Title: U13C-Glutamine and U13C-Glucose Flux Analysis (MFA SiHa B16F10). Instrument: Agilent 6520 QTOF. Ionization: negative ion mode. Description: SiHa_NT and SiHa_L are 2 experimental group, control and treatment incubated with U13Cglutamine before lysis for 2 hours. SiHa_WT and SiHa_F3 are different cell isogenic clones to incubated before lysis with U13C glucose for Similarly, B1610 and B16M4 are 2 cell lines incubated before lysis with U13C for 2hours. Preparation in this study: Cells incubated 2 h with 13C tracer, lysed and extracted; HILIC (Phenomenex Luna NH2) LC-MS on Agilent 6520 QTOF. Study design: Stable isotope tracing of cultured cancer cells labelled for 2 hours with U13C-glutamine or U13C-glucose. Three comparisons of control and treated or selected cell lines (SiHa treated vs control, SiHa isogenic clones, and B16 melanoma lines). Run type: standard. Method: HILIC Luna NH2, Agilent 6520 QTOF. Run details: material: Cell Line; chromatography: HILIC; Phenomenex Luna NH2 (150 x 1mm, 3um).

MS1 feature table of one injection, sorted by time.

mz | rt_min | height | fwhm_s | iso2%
327.024 | 34.54 | 9.6e2 | 8 | -
330.994 | 34.58 | 1.5e3 | 12 | -
234.081 | 34.61 | 1.1e3 | 20 | -
264.012 | 34.61 | 1.0e3 | 8 | -
192.070 | 34.63 | 1.5e3 | 48 | -
234.927 | 34.63 | 1.1e3 | 4 | -
120.036 | 34.63 | 1.0e3 | 10 | -
389.022 | 34.63 | 9.8e2 | 43 | -
465.151 | 34.66 | 1.4e3 | 7 | -
356.001 | 34.66 | 1.0e3 | 19 | -
370.868 | 34.68 | 1.2e3 | 31 | -
286.105 | 34.73 | 1.2e3 | 15 | -
277.118 | 34.76 | 1.1e3 | 10 | -
274.051 | 34.83 | 9.6e2 | 9 | -
234.924 | 34.84 | 1.1e3 | 12 | -
